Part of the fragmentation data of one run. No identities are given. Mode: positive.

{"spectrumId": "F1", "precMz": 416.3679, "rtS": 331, "peak_mz": [283.252, 284.251, 297.266, 298.270, 416.366], "RelativeIntensity": [515, 86, 999, 148, 116]}

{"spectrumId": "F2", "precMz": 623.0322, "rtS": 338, "peak_mz": [331.943, 393.964, 413.971, 415.965, 455.983, 475.990, 477.985, 540.004, 558.015, 623.032], "RelativeIntensity": [128, 251, 139, 168, 210, 227, 375, 999, 314, 962]}

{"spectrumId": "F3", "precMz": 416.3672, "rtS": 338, "peak_mz": [88.043, 95.053, 114.062, 132.075, 133.078, 150.087, 283.250, 311.283, 312.288, 416.370], "RelativeIntensity": [48, 33, 123, 737, 73, 72, 46, 999, 229, 231]}

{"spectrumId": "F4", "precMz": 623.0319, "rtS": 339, "peak_mz": [331.943, 393.964, 413.971, 415.966, 455.983, 475.990, 477.985, 540.004, 558.015, 623.031], "RelativeIntensity": [109, 227, 140, 147, 204, 205, 395, 999, 347, 939]}

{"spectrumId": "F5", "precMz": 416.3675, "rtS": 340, "peak_mz": [70.030, 88.042, 114.060, 119.055, 132.075, 150.087, 311.284, 312.287, 313.299, 416.369], "RelativeIntensity": [68, 52, 75, 65, 899, 52, 999, 213, 48, 366]}

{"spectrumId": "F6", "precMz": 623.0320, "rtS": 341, "peak_mz": [331.943, 393.963, 413.970, 415.967, 455.983, 475.990, 477.986, 540.004, 558.015, 623.032], "RelativeIntensity": [109, 216, 146, 144, 195, 213, 384, 999, 320, 907]}

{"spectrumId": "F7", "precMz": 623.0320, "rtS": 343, "peak_mz": [331.943, 393.963, 413.970, 415.965, 455.982, 475.990, 477.986, 540.003, 558.016, 623.031], "RelativeIntensity": [115, 222, 139, 109, 194, 210, 328, 938, 294, 999]}

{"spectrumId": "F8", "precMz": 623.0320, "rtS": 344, "peak_mz": [331.944, 393.963, 413.971, 415.967, 455.983, 475.989, 477.985, 540.004, 558.016, 623.032], "RelativeIntensity": [130, 236, 144, 147, 194, 239, 382, 999, 344, 956]}

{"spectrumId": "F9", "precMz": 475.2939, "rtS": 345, "peak_mz": [174.995, 251.032, 252.037, 307.098, 308.102, 363.164, 364.165, 419.226], "RelativeIntensity": [31, 930, 158, 999, 176, 761, 158, 36]}

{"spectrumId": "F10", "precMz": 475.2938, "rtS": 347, "peak_mz": [147.091, 251.030, 252.037, 307.098, 308.103, 363.163, 364.166, 365.167, 394.341, 419.228], "RelativeIntensity": [51, 834, 86, 999, 213, 765, 286, 63, 46, 70]}

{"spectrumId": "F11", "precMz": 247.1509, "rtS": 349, "peak_mz": [98.028, 107.030, 120.052, 121.059, 124.059, 148.063, 154.048, 165.091, 172.090, 189.091], "RelativeIntensity": [61, 57, 180, 57, 999, 135, 149, 47, 47, 60]}

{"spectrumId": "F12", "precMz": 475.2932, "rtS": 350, "peak_mz": [147.092, 251.032, 252.035, 307.097, 308.101, 309.111, 363.163, 364.166, 419.223], "RelativeIntensity": [32, 999, 137, 976, 182, 38, 771, 198, 48]}

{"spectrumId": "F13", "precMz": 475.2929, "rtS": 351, "peak_mz": [147.089, 251.031, 252.035, 307.097, 308.099, 309.105, 363.164, 364.169, 419.228], "RelativeIntensity": [30, 999, 132, 788, 199, 44, 744, 166, 60]}

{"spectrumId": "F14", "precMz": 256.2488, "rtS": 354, "peak_mz": [102.061, 116.076, 130.975, 148.986, 183.027, 256.249], "RelativeIntensity": [142, 99, 68, 55, 49, 999]}

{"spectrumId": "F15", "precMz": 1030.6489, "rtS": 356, "peak_mz": [353.256, 707.429, 786.474, 1030.647], "RelativeIntensity": [6, 5, 5, 999]}

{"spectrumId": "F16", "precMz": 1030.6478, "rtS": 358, "peak_mz": [707.443, 1030.647], "RelativeIntensity": [12, 999]}

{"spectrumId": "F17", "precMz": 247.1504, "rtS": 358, "peak_mz": [98.028, 107.031, 120.053, 124.059, 125.060, 126.052, 148.061, 153.041, 154.051, 165.089], "RelativeIntensity": [58, 127, 245, 999, 74, 49, 262, 68, 148, 50]}

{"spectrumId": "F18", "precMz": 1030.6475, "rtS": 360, "peak_mz": [1030.646], "RelativeIntensity": [999]}

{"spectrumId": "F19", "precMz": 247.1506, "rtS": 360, "peak_mz": [70.030, 98.029, 103.023, 107.030, 120.052, 124.059, 125.065, 148.062, 154.050, 172.091], "RelativeIntensity": [54, 88, 61, 141, 178, 999, 64, 211, 118, 55]}

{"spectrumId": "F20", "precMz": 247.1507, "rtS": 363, "peak_mz": [98.029, 103.022, 107.030, 120.053, 124.059, 148.062, 154.051, 165.090], "RelativeIntensity": [73, 57, 39, 220, 999, 167, 85, 87]}

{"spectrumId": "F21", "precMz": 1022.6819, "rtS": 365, "peak_mz": [227.158, 338.224, 441.267, 451.312, 469.325, 582.409, 685.450, 686.451, 909.593, 1022.679], "RelativeIntensity": [253, 190, 334, 194, 303, 220, 999, 251, 160, 830]}

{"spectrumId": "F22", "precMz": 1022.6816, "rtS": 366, "peak_mz": [227.159, 328.176, 338.222, 441.264, 451.313, 469.323, 582.411, 685.451, 686.456, 1022.679], "RelativeIntensity": [270, 240, 219, 440, 186, 261, 278, 999, 355, 934]}

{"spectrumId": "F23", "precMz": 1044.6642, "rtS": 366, "peak_mz": [707.434, 800.497, 1044.663], "RelativeIntensity": [6, 6, 999]}

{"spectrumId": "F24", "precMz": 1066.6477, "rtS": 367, "peak_mz": [729.412, 730.426, 1044.681, 1045.652, 1048.647, 1049.635, 1062.640, 1066.646], "RelativeIntensity": [18, 21, 21, 20, 58, 20, 19, 999]}

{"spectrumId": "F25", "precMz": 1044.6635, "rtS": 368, "peak_mz": [707.434, 800.486, 1044.664], "RelativeIntensity": [6, 5, 999]}

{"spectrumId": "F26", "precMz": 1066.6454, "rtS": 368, "peak_mz": [283.253, 724.463, 1044.669, 1045.677, 1048.648, 1049.656, 1050.655, 1066.646], "RelativeIntensity": [17, 19, 70, 19, 29, 27, 20, 999]}

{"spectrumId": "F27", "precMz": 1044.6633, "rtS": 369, "peak_mz": [707.438, 800.483, 1044.662], "RelativeIntensity": [10, 8, 999]}

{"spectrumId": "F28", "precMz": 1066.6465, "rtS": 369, "peak_mz": [724.458, 1044.646, 1045.678, 1048.633, 1049.625, 1050.684, 1062.629, 1066.643], "RelativeIntensity": [23, 31, 19, 106, 41, 17, 16, 999]}

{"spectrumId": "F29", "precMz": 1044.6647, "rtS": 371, "peak_mz": [800.486, 1044.664], "RelativeIntensity": [6, 999]}

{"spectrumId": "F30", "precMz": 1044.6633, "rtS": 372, "peak_mz": [1044.662, 1045.069], "RelativeIntensity": [999, 9]}

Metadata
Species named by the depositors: Skin microbe isolates
Instrument: impact HD
Preparation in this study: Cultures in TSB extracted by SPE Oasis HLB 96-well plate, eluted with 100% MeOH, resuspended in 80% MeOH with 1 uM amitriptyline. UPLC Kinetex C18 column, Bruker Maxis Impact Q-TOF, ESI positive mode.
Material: culture extract of skin isolate
Extract: SPE HLB, 100% MeOH elution
Medium: TSB
Setting: human skin isolate
Project: Human Skin Microbiome Isolates
Tags: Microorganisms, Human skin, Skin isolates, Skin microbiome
